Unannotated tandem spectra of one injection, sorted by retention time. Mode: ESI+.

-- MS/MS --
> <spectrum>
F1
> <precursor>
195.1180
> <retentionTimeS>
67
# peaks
    192.9840;7
    188.9639;13
    184.9982;7
    170.9164;10
    155.0809;11
    154.9433;7
    154.0738;7
    142.0166;7
    135.0433;100
    116.9427;8
    108.0529;7
    107.9642;8
    107.0489;44
    105.0760;9
    99.0022;8
    82.9325;14
    81.0351;11
    75.0213;6

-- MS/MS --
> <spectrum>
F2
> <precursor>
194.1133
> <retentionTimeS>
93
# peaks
    194.1139;22
    187.0186;9
    164.0134;12
    146.9750;11
    140.0471;10
    136.0451;10
    135.0448;100
    134.9709;12
    134.9470;11
    132.9296;15
    128.9843;10
    118.9473;9
    116.9688;11
    109.9301;15
    107.0495;89
    98.0580;20
    82.9359;23
    80.9470;10

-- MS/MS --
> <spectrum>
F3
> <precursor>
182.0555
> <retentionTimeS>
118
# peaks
    167.0258;8
    157.0292;9
    153.0709;9
    142.9877;14
    141.9577;52
    140.9572;8
    136.9514;14
    136.9303;11
    131.9726;10
    130.9654;18
    118.9407;18
    116.9736;13
    113.9636;69
    102.9691;11
    98.9659;10
    97.9906;10
    97.9686;100
    80.9475;15

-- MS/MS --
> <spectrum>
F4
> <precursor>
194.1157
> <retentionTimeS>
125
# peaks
    172.0336;6
    167.9998;8
    156.9719;7
    149.1119;7
    149.0351;6
    147.0192;6
    136.9521;12
    136.0488;18
    136.0287;7
    135.0433;100
    134.1092;7
    121.0379;7
    118.9405;7
    113.9087;8
    111.9403;8
    108.0540;8
    107.0488;39
    97.0647;6

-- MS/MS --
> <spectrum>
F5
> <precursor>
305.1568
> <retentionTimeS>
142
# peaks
    305.1549;100
    279.8626;8
    276.0140;5
    267.8871;12
    256.9226;13
    253.8929;9
    251.7893;13
    222.9822;11
    211.8777;14
    190.9793;13
    185.0156;8
    173.0165;8
    153.9825;9
    152.9830;11
    152.8891;9
    128.9701;12
    128.0040;11

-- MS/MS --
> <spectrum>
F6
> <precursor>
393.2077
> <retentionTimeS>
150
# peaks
    393.2072;100
    354.2597;7
    348.8587;11
    325.9060;7
    297.9339;6
    293.7959;8
    273.8792;7
    205.0170;8
    198.9003;8
    197.0666;9
    195.0977;6
    192.0574;8
    177.0048;9
    174.0802;11
    162.9176;8
    120.0784;7
    115.9551;6
    100.9728;6

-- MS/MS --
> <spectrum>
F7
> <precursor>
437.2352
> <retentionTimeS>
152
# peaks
    437.2352;100
    386.2029;12
    374.9015;9
    344.3115;11
    333.0473;8
    330.8160;7
    313.0410;9
    303.1399;7
    293.0548;7
    287.8829;9
    282.0939;7
    250.0881;11
    246.9382;10
    227.1374;10
    225.0708;11
    217.8678;7
    159.1140;10
    84.0798;9

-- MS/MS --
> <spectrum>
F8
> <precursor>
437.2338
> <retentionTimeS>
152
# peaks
    437.2341;100
    387.8117;8
    360.8047;13
    356.9588;10
    331.2081;10
    313.2012;10
    309.9159;13
    297.7780;12
    296.9841;13
    293.0134;10
    290.8507;9
    284.0121;15
    274.9386;15
    265.0835;11
    243.8813;13
    192.0444;13
    112.8883;9
    110.9933;11

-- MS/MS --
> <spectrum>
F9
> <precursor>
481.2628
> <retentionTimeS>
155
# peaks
    481.2585;100
    436.3099;8
    391.9352;10
    382.8335;8
    374.0764;7
    327.9446;9
    318.9746;6
    286.9814;9
    252.9018;8
    231.2141;8
    228.9519;9
    225.9955;15
    225.0399;10
    198.9410;7
    174.0512;8
    146.9999;8
    133.0139;12
    94.0642;7

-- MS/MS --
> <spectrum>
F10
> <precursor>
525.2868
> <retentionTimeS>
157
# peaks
    525.2925;100
    414.6535;8
    411.1632;8
    396.3581;11
    384.8566;8
    383.8941;14
    376.9334;9
    356.9467;10
    350.6767;11
    317.1959;9
    267.0584;8
    260.9165;8
    250.7985;8
    247.0598;9
    224.9413;10
    208.1600;8
    131.9451;9
    94.9406;9

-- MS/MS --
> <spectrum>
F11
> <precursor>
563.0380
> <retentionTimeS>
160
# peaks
    363.0115;14
    345.0025;18
    326.9868;11
    308.9764;11
    295.0124;9
    294.0159;18
    293.0132;100
    290.0117;5
    281.0963;4
    280.0944;6
    279.0898;24
    271.0319;11
    253.9988;4
    204.0443;6
    157.0125;5
    156.0103;17
    124.0887;6
    108.0451;9

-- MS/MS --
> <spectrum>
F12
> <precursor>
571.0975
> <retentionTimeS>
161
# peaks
    363.0138;2
    345.0023;3
    326.9877;1
    311.0246;1
    303.0674;5
    302.0757;14
    301.0735;100
    295.0081;2
    294.0156;2
    293.0145;16
    280.0971;3
    279.0913;8
    226.0246;3
    204.0440;2
    156.0112;1
    146.0706;2
    124.0902;2

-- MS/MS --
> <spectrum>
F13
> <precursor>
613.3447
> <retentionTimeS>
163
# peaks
    613.3386;100
    586.3450;13
    575.2620;11
    554.8632;11
    533.8179;11
    510.5602;12
    479.1382;13
    446.9930;12
    395.0297;11
    355.0543;11
    345.0040;11
    326.8479;13
    323.0487;11
    281.1825;12
    267.1098;12
    195.0994;11
    156.0094;13
    83.0212;11

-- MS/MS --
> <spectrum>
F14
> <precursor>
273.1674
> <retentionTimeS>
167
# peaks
    230.1452;9
    210.0253;8
    205.0304;9
    174.8968;9
    169.9511;9
    161.9926;10
    157.0138;9
    156.0096;80
    138.9370;10
    134.9983;10
    125.0489;11
    112.9892;10
    110.0615;28
    108.0427;49
    100.9793;8
    99.9862;10
    92.0484;100
    84.9599;9

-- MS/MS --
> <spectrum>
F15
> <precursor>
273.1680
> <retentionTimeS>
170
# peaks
    273.1672;100
    270.3175;6
    222.9432;6
    222.9197;6
    219.0550;7
    215.9517;8
    203.0179;7
    198.0675;6
    183.8737;9
    182.9015;7
    170.9536;6
    158.8914;8
    156.0204;9
    116.0275;6
    112.0779;8
    108.0436;19
    99.9853;8
    92.0491;12

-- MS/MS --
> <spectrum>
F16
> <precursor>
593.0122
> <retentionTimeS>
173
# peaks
    378.9965;5
    376.9976;7
    361.0240;4
    360.9863;6
    342.9835;4
    325.0148;5
    324.9621;8
    313.9962;4
    313.0142;4
    310.9888;5
    309.0020;34
    308.0071;10
    307.0009;100
    287.0133;5
    285.0245;9
    164.8902;4
    156.0114;17
    87.0430;4

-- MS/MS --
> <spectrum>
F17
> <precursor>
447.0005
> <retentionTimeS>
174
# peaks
    378.9963;44
    376.9998;42
    360.9852;29
    359.9903;8
    358.9886;45
    342.9748;11
    340.9810;38
    324.9692;8
    322.9702;32
    314.0095;8
    287.0191;18
    285.0219;43
    158.0090;11
    156.0117;100
    132.0128;10
    130.0153;9
    108.0451;38
    92.0505;7

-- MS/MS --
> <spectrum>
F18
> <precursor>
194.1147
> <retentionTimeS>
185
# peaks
    194.1166;19
    190.9835;7
    178.0837;7
    170.9110;8
    154.9733;10
    154.0262;9
    143.9975;6
    136.9304;7
    135.0883;7
    135.0441;100
    124.0880;6
    109.1022;6
    107.0484;71
    105.0454;9
    98.0615;12
    95.0487;7
    90.9016;12
    84.9602;11

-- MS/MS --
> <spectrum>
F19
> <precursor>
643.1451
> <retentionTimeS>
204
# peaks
    497.2447;5
    495.8502;5
    488.9200;5
    475.8740;6
    475.3985;5
    458.3260;5
    449.1425;5
    448.9698;6
    368.1148;8
    355.0390;12
    346.2238;5
    336.0664;7
    335.0636;17
    334.0645;14
    333.1260;5
    333.0627;100
    133.9902;4
    84.0799;7

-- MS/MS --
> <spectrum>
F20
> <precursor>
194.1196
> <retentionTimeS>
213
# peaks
    194.1189;14
    176.0761;7
    170.9632;6
    169.9415;6
    141.0194;6
    135.0441;100
    129.0174;6
    116.9319;5
    111.0148;7
    108.0517;7
    107.0502;89
    105.0478;8
    98.9744;6
    98.0588;6
    93.0719;9
    93.0265;7
    84.9570;8
    79.0545;6

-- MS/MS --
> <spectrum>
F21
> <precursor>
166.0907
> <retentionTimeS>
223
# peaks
    151.0448;6
    143.9956;8
    121.9642;7
    117.0107;6
    103.0559;12
    98.0593;8
    88.0174;11
    85.9627;7
    84.9593;100

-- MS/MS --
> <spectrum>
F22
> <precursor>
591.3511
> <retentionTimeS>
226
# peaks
    505.6925;1
    475.0873;1
    438.0758;1
    437.1945;1
    394.8304;1
    363.2112;1
    280.1961;4
    279.1936;25
    278.7265;1
    278.1907;100
    234.1357;4
    233.1342;18
    223.1128;1
    203.0330;1
    191.0852;2
    117.0720;5
    105.0696;5
    91.0538;2

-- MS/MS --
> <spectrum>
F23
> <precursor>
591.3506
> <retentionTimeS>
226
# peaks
    280.1960;1
    279.1929;23
    278.1908;100
    247.0180;1
    234.1374;2
    233.1323;18
    204.0928;1
    191.0852;3
    156.0882;1
    155.0858;3
    129.0722;1
    117.0704;6
    105.0842;1
    91.0546;4

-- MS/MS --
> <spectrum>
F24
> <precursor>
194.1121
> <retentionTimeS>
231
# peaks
    188.0597;8
    184.8844;6
    162.0820;6
    160.9045;3
    150.9340;5
    148.9016;6
    136.0469;11
    135.0940;4
    135.0443;100
    123.0833;6
    123.0143;6
    118.9565;7
    118.9411;5
    108.0509;7
    107.0479;33
    103.0517;7
    99.0776;9
    77.0387;6

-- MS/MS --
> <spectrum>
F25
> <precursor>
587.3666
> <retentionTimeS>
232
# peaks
    488.1268;13
    437.9258;11
    372.8597;9
    295.1904;21
    294.1836;100
    249.1284;10
    246.9448;11
    234.1363;15
    233.1359;63
    230.9295;8
    226.8991;9
    183.0029;16
    155.0867;8
    152.9636;9
    132.9305;9
    128.9576;18
    117.0707;26
    105.0683;19

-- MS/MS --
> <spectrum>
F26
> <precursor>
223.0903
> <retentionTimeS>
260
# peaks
    200.9694;10
    197.0150;8
    194.9942;8
    183.0688;8
    169.9269;9
    166.9871;11
    155.9761;10
    149.0232;100
    138.9632;9
    130.9296;5
    128.0615;9
    121.0247;30
    118.0732;10
    97.9698;10
    84.9561;5

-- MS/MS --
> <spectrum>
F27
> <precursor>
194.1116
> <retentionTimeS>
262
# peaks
    148.9030;4
    136.0504;13
    135.0442;42
    130.0622;7
    124.9932;11
    123.9654;5
    107.0482;100
    84.9667;10
    81.0657;7

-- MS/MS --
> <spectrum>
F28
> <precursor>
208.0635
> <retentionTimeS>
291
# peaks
    206.1939;40
    197.1185;30
    185.0210;43
    184.1140;39
    156.0145;34
    149.0592;70
    148.9919;49
    144.9894;34
    125.9845;100
    114.0896;58
    88.9916;71
    82.0643;70
    79.0508;30

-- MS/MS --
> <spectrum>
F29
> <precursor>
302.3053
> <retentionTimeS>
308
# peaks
    302.3019;100
    284.2993;8
    276.9646;7
    250.9346;6
    248.8393;6
    245.0785;7
    242.1130;6
    225.0801;4
    222.1136;10
    210.9409;9
    202.9310;8
    189.0409;6
    160.9203;7
    158.9045;5
    102.0881;6
    88.0745;18

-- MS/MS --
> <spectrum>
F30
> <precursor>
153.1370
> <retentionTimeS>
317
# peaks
    153.1385;100
    136.0734;5
    136.0308;5
    132.8829;8
    116.9358;11
    111.0934;12
    98.0867;6
    95.9744;6
    82.0660;7

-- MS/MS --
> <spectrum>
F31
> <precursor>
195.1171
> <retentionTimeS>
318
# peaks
    195.1200;4
    166.0280;6
    152.1083;6
    151.9030;5
    140.9521;7
    136.0452;7
    135.0437;100
    108.0534;20
    107.0496;64
    91.0532;9
    84.9623;7
    79.0518;6

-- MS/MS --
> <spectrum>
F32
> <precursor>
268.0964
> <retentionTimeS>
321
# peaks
    268.0972;100
    257.0987;1
    240.1006;2
    216.9654;1
    213.1095;7
    212.1069;21
    200.1077;1
    186.1162;1
    185.1165;4
    184.1125;22
    184.0633;2
    181.0876;2
    158.9281;1
    156.9938;1
    156.0773;1
    130.0703;1
    102.1260;2
    95.0124;1

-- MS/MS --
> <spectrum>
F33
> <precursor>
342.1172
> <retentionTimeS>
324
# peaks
    342.1180;25
    340.1315;5
    333.1134;11
    330.0332;3
    329.1061;4
    328.1015;13
    327.0851;3
    326.0455;3
    319.0978;12
    316.0832;5
    314.0841;12
    298.0727;4
    286.1095;9
    269.1011;20
    268.0965;100
    258.0771;4
    212.1032;3
    184.1100;3

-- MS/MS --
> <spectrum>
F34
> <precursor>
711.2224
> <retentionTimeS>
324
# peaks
    711.2227;4
    434.1147;1
    420.0976;1
    418.1061;3
    417.1033;17
    416.1021;100
    402.0851;1
    400.0937;1
    399.0958;13
    398.0918;74
    388.0681;1
    370.0594;3
    338.1277;1
    337.1238;8
    336.1208;29
    334.0945;3
    316.0861;1

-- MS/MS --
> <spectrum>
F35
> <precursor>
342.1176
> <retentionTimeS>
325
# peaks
    342.1198;16
    340.1323;4
    339.3224;3
    334.1223;3
    334.0907;5
    333.1152;15
    330.0358;7
    328.1012;32
    319.0983;4
    316.0869;6
    314.0828;12
    305.0821;4
    289.9874;3
    286.1089;4
    269.0985;32
    268.1436;3
    268.0970;100
    258.0780;5

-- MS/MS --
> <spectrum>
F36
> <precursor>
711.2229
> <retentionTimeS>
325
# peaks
    434.8780;1
    434.1160;2
    421.0976;2
    418.1075;3
    417.1046;17
    416.1028;100
    402.1026;2
    400.0953;2
    399.0949;15
    398.2699;2
    398.0930;72
    389.0796;2
    388.0699;4
    371.0545;1
    370.0615;2
    346.1002;3
    337.1289;5
    336.1205;25

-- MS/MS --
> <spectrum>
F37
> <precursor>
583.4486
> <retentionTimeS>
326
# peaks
    487.0562;2
    467.9397;2
    404.8808;1
    362.7778;2
    336.1217;13
    322.8882;2
    301.2210;2
    280.9093;2
    273.3179;2
    271.3156;16
    270.3157;100
    240.9169;2
    218.0202;2
    197.9159;2
    158.9642;2
    157.1078;1
    148.0326;2
    82.9439;2

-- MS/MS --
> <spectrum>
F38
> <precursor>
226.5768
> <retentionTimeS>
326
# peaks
    217.8830;24
    215.0666;54
    212.1108;34
    201.0460;33
    200.0706;39
    190.0499;46
    184.1163;100
    162.0073;46
    143.9954;38
    141.9814;45
    132.9450;32
    131.9709;36
    113.9873;29
    90.9756;47
    83.0867;36

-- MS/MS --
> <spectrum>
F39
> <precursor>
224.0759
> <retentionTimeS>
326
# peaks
    222.1074;67
    212.1048;100
    200.0343;51
    190.0462;60
    185.1389;51
    177.0471;58
    168.8580;51
    161.9703;54
    145.0548;91
    141.9589;64
    139.9917;61
    135.0455;59
    133.9727;60
    121.0537;67
    121.0184;56
    113.9635;52
    113.8467;77
    84.9950;64

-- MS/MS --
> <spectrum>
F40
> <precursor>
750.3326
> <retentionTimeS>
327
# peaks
    686.5372;11
    674.8260;12
    634.7499;11
    602.6317;10
    568.7797;9
    450.7853;10
    404.8379;11
    388.0554;9
    377.2209;10
    376.9049;17
    346.9816;10
    336.1202;100
    304.9163;11
    299.0469;15
    226.9548;11
    210.0461;11
    171.0045;12
    133.9682;10

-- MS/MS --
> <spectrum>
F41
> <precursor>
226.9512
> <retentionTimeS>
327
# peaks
    224.0679;48
    212.1042;100
    184.1170;83
    173.0527;30
    161.0843;48
    158.9610;22
    157.0818;19
    133.9909;22
    125.0269;33
    116.9723;45
    113.9608;29
    95.0844;22
    90.9732;39
    85.9990;23
    84.9952;30

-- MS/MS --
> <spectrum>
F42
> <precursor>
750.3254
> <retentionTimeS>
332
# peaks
    658.9775;2
    474.7737;2
    454.1527;2
    439.2073;2
    438.1933;3
    437.1898;16
    408.8462;2
    352.8210;2
    346.9161;2
    339.2802;2
    338.1247;6
    337.1277;25
    336.1198;100
    322.9967;2
    262.9404;2
    205.1344;2
    158.9646;2
    80.9491;2

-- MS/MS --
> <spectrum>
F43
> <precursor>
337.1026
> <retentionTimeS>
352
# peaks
    335.2927;54
    334.1745;65
    310.0985;54
    308.0845;69
    281.0300;60
    265.1279;77
    258.8632;75
    256.9162;85
    233.0015;60
    231.0639;63
    224.9446;67
    220.0374;65
    204.9287;92
    194.8635;71
    190.0284;60
    184.1759;100
    132.9854;96
    80.9461;71

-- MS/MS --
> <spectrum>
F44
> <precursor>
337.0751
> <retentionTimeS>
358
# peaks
    308.0775;100
    299.0414;74
    274.8855;44
    252.0693;60
    235.0857;65
    211.0507;68
    209.1382;63
    209.0832;67
    209.0592;47
    184.9622;84
    184.9245;86
    164.9315;82
    141.0732;75
    128.9553;70
    123.1227;79
    107.0818;58
    100.0767;63
    88.9339;67

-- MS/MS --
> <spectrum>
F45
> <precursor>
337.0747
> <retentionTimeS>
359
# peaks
    308.0851;100
    293.2070;28
    292.8566;41
    279.0327;41
    244.0517;29
    200.9544;36
    198.9601;55
    162.0922;60
    135.1170;51
    114.0893;45
    113.0612;41
    112.9223;55
    102.9698;59

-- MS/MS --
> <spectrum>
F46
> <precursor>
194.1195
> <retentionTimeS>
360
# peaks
    194.1158;9
    190.9624;7
    177.1079;5
    161.0474;5
    141.9492;5
    139.9450;6
    137.0927;5
    135.0435;100
    133.0670;9
    118.0613;5
    108.0503;6
    107.0488;48
    77.0370;12

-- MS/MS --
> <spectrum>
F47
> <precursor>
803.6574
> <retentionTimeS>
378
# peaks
    734.9426;6
    655.9882;6
    654.5812;7
    621.4933;5
    594.2480;10
    478.8708;5
    448.8382;6
    392.8049;6
    342.2011;5
    327.0311;7
    310.1963;7
    216.9249;8
    200.9473;10
    185.0751;16
    184.0732;100
    125.0064;7
    104.1064;6
    90.9780;7

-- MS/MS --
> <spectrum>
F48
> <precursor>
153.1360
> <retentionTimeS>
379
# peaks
    153.1398;100
    112.1015;10
    111.0902;11
    107.0481;6
    96.0827;13
    85.9456;6

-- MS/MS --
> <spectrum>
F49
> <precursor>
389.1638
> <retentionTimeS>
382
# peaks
    325.0842;14
    324.0934;12
    323.0749;34
    307.0563;11
    305.0637;71
    289.0582;19
    288.0560;41
    287.0448;33
    248.0415;24
    247.0472;100
    235.1410;11
    231.0359;31
    230.0322;14
    229.0339;51
    211.0291;46
    191.0232;11
    149.0226;12
    91.0518;17

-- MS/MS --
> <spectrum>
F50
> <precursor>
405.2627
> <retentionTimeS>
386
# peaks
    405.2628;100
    402.2605;9
    350.1913;9
    347.1608;9
    335.2217;6
    329.1429;12
    303.2291;7
    264.2689;9
    242.8428;7
    184.0685;17
    181.1197;7
    163.1030;6
    147.0779;10
    139.0060;6
    127.0381;9
    82.9450;7

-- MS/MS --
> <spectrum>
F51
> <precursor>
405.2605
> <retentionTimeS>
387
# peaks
    405.2588;100
    403.2835;9
    402.3011;8
    365.1764;8
    360.3304;6
    314.3122;9
    293.1340;15
    264.2664;23
    227.0315;7
    185.0697;10
    184.0700;9
    183.9352;14
    140.9622;11
    133.0069;10
    125.0629;15

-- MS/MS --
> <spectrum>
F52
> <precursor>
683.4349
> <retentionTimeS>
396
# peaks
    683.4374;100
    679.3503;10
    608.4994;10
    602.3925;11
    539.1609;15
    453.7445;10
    359.0428;11
    359.0170;10
    341.0262;12
    324.8491;18
    320.8799;11
    310.9200;12
    294.8604;10
    264.9315;11
    242.8481;21
    226.9522;17
    216.9224;10
    184.8923;27

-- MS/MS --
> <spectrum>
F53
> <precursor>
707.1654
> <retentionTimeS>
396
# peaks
    707.1591;59
    413.0973;10
    373.1942;8
    363.8645;9
    362.9197;11
    362.8663;11
    328.8881;8
    254.9686;8
    226.9464;10
    200.9564;19
    190.9024;8
    186.0754;8
    184.0745;100
    158.9681;8
    125.0008;9
    86.0968;11
    84.0654;8
    83.0592;10

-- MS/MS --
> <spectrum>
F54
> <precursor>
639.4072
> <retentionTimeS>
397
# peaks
    639.4122;100
    637.4383;10
    637.1052;11
    563.3604;8
    320.9380;8
    310.9306;8
    306.1230;7
    301.1316;11
    283.2703;9
    232.9049;9
    226.9537;24
    226.8784;8
    216.9204;9
    182.8916;12
    173.0154;10
    162.9956;8
    151.0199;9
    90.9759;13

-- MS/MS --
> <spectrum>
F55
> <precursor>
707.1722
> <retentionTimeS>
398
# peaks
    707.1658;100
    664.4752;4
    639.4033;5
    507.2087;8
    494.7643;4
    439.2913;4
    415.7781;4
    390.9317;4
    365.3614;4
    311.1259;5
    301.1731;5
    270.8528;6
    252.8783;5
    238.9298;5
    227.9546;7
    184.0736;46
    159.9684;4
    124.9989;4

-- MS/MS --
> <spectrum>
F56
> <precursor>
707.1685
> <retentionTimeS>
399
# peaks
    707.1670;100
    697.7333;4
    696.4088;4
    512.5259;3
    414.7706;3
    368.8755;4
    362.9233;6
    336.9238;3
    264.2642;5
    230.9697;3
    226.9595;5
    200.9501;8
    186.0796;4
    184.8954;3
    184.0724;39
    158.9588;3
    125.0014;7
    90.9769;18

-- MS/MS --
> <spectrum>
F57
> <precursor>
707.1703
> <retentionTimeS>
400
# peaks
    707.1716;100
    705.6063;3
    669.0381;3
    479.1042;3
    437.1901;3
    357.0752;4
    356.0701;4
    346.7885;2
    320.8736;3
    245.8425;3
    226.9510;4
    224.0665;2
    200.9479;4
    185.0829;5
    184.0731;23
    158.9651;2
    128.9622;2
    90.9748;2

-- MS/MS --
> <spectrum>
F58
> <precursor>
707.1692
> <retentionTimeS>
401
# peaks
    707.1690;100
    543.0542;2
    462.8207;3
    377.9214;2
    373.1020;2
    357.0766;2
    356.0767;4
    343.8062;2
    317.1983;2
    296.8781;3
    252.8729;2
    200.9524;12
    186.0807;2
    184.8862;3
    184.0742;30
    174.9569;2
    156.0567;3
    124.9991;5

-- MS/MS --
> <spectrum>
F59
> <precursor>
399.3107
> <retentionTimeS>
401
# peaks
    399.3064;100
    354.3683;4
    263.8659;6
    247.0906;7
    233.1545;5
    207.0997;7
    184.8890;16
    184.0756;11
    155.1078;7
    86.0947;6

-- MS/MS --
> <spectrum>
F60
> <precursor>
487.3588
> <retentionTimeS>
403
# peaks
    487.3610;100
    485.3044;7
    472.3278;4
    466.3973;6
    417.2850;6
    347.2474;9
    291.9056;7
    286.8170;6
    244.8474;5
    226.9490;9
    216.9350;6
    200.1970;7
    184.8865;12
    158.9615;7
    90.9753;13
    82.9472;7

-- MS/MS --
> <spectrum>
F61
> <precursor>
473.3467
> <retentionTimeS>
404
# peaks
    473.3485;100
    471.2974;6
    383.2876;6
    360.3219;5
    339.2366;7
    321.2393;5
    297.1118;4
    289.0893;12
    226.9564;6
    209.0793;7
    200.9522;26
    198.9523;6
    158.9624;7
    141.0890;7
    134.0214;7

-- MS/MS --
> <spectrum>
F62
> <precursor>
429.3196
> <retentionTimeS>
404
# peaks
    429.3201;100
    427.8077;4
    427.6850;3
    361.1373;4
    321.0641;5
    290.9414;5
    263.0533;4
    253.0630;5
    228.2654;3
    226.9502;7
    199.1898;5
    191.1833;3
    184.8885;3
    169.0411;4
    158.9640;45
    90.9761;77

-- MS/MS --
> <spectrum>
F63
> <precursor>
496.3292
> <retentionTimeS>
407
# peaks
    496.3307;34
    427.2960;11
    384.3226;6
    376.2334;8
    340.3588;6
    322.8676;5
    316.1109;7
    255.2240;7
    252.8736;6
    244.8474;11
    226.9513;100
    205.0856;6
    187.0609;7
    182.8931;5
    158.9632;67
    139.1102;5
    120.9844;5
    90.9768;41

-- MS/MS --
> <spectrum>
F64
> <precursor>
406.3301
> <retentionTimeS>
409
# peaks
    406.3311;100
    349.2625;5
    340.1628;8
    335.1828;6
    264.2636;5
    250.9600;5
    247.1308;6
    214.1180;7
    200.9542;11
    185.0772;8
    182.0553;7
    135.1198;8
    135.0001;6
    127.0339;10
    123.0396;8
    90.9756;10

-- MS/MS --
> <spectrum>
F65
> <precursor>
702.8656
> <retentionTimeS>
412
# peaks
    700.9435;5
    698.9146;3
    663.9477;3
    632.3873;4
    483.1543;4
    478.2801;3
    473.3877;3
    426.9690;3
    362.9255;24
    359.8921;4
    230.9797;3
    226.9517;100
    226.8840;3
    184.0740;49
    159.9619;4
    158.9658;15
    90.9758;13
    77.9249;3

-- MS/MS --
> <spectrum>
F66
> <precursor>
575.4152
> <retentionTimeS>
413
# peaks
    575.4170;100
    572.8958;8
    513.2134;6
    463.2600;8
    463.2202;6
    439.2052;7
    390.8857;7
    336.9203;6
    332.1945;7
    282.2807;6
    264.9291;6
    200.9541;17
    184.8882;7
    183.1122;8
    164.9217;6
    159.9673;6
    158.9648;9
    108.9824;8

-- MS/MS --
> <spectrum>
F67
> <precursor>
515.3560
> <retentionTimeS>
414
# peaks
    515.3537;100
    512.5065;25
    391.8785;10
    382.1002;13
    360.0320;8
    312.2931;10
    288.9432;10
    283.2730;9
    281.9131;11
    256.2614;20
    252.8755;8
    242.8506;11
    240.9787;9
    184.8882;52
    135.0038;10
    128.9531;15
    102.0911;13
    90.9771;10

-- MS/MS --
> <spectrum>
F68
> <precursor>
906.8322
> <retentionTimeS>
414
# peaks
    839.6896;21
    838.6901;20
    794.6055;14
    672.6575;12
    656.5891;12
    568.7583;16
    498.9089;17
    477.2047;12
    436.9868;13
    430.9181;48
    430.8447;19
    382.8919;16
    363.9260;14
    362.9184;33
    228.8729;12
    226.9518;100
    200.9318;13
    174.9530;12

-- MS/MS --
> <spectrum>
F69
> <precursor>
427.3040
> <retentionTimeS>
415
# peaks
    427.3042;100
    425.3419;4
    424.3988;12
    424.1347;6
    407.2851;6
    371.1656;9
    343.2237;6
    329.1782;6
    315.1251;8
    226.9507;24
    184.8876;17
    180.9886;6
    158.9651;26
    97.0998;8
    90.9760;84

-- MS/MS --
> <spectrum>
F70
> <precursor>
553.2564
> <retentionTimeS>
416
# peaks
    553.2576;100
    551.6324;18
    550.6351;19
    550.3344;10
    517.2829;13
    419.1787;22
    393.1555;12
    367.1479;11
    353.2607;11
    352.8196;11
    250.8834;9
    226.9486;18
    211.0323;11
    200.9532;16
    184.8907;12
    158.9634;16
    128.9506;9
    90.9766;18

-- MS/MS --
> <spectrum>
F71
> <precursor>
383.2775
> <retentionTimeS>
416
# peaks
    383.2751;100
    340.1351;5
    315.0002;5
    286.1114;5
    282.2809;4
    184.8881;16
    184.0710;8
    182.8924;5
    110.0537;7
    93.0656;5

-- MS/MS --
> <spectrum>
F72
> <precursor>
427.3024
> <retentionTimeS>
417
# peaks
    427.3021;89
    425.3578;9
    425.2793;8
    405.0030;8
    368.2323;9
    365.2504;10
    348.1989;9
    325.2184;18
    315.1226;7
    288.1584;8
    237.0552;7
    226.9481;27
    176.9730;8
    175.0197;9
    170.9998;7
    158.9642;100
    142.9370;8
    90.9763;82

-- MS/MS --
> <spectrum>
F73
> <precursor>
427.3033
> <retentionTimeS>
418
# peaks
    427.3048;59
    425.3766;4
    425.2840;61
    383.1103;5
    315.1198;6
    295.0252;5
    294.9370;4
    276.0643;4
    226.9533;18
    225.1982;5
    189.0205;6
    184.8885;9
    173.0192;4
    167.1112;5
    158.9641;82
    143.1235;4
    138.0245;5
    90.9767;100

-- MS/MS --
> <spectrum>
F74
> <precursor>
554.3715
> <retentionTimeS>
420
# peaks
    554.3681;100
    552.4238;14
    551.6146;19
    420.8886;11
    354.2698;11
    320.2602;11
    315.1944;12
    311.3033;12
    287.0754;16
    268.9567;12
    226.9530;41
    216.9229;35
    200.9528;18
    184.1832;12
    158.9638;40
    140.0772;11
    128.9551;15
    90.9780;36

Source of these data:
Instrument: maXis
Study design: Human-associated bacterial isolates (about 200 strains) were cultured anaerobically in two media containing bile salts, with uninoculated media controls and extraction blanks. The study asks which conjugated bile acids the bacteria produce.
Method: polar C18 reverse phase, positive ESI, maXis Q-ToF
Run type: pooled QC
Dataset: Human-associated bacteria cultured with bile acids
